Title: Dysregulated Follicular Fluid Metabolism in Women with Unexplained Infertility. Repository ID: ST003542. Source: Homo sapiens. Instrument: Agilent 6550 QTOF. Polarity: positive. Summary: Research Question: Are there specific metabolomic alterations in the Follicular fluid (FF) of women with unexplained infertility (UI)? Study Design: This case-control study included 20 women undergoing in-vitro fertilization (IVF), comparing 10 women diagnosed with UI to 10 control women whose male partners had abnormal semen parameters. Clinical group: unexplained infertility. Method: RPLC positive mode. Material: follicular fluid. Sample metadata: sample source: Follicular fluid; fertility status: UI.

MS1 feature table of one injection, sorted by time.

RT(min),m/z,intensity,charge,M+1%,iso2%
22.10,145.1011,3.5e2,-,-,-
22.10,162.9833,3.1e2,-,-,-
22.11,165.0639,5.5e2,-,-,-
22.11,101.0191,4.4e2,-,-,-
22.11,174.1118,3.9e2,-,-,-
22.15,125.0693,6.4e2,-,-,-
22.15,137.1324,4.0e2,-,-,-
22.17,108.0668,1.5e3,-,-,-
22.17,178.1209,4.1e2,-,-,-
22.17,245.0992,3.4e2,-,-,-
22.17,148.0400,3.4e2,-,-,-
22.17,223.0930,3.1e2,-,-,-
22.17,482.6345,2.8e2,-,-,-
22.18,128.0690,6.6e2,-,-,-
22.18,159.0755,6.0e2,-,-,-
22.18,173.0590,5.2e2,-,-,-
22.18,207.1002,4.1e2,-,-,-
22.18,192.0164,3.3e2,-,-,-
22.20,146.9939,5.3e2,-,-,-
22.20,156.1375,3.6e2,-,-,-
22.20,279.1569,3.6e2,-,-,-
22.20,316.9378,3.0e2,-,-,-
22.24,146.0634,6.1e2,-,-,-
22.24,161.0612,5.9e2,-,-,-
22.24,155.0696,5.2e2,-,-,-
22.24,153.0572,4.9e2,-,-,-
22.25,162.0633,5.9e2,-,-,-
22.25,233.0782,5.2e2,-,-,-
22.25,478.6151,4.2e2,-,-,-
22.25,112.9759,3.7e2,-,-,-
22.27,120.0483,8.8e2,-,-,-
22.27,109.0282,5.4e2,-,-,-
22.27,166.0851,4.4e2,-,-,-
22.27,252.7989,3.7e2,-,-,-
22.27,188.0685,3.6e2,-,-,-
22.29,199.0935,7.7e2,-,-,-
22.29,201.1004,4.9e2,-,-,-
22.29,257.0599,4.0e2,-,-,-
22.29,129.1011,4.0e2,-,-,-
22.29,542.5914,3.9e2,-,-,-
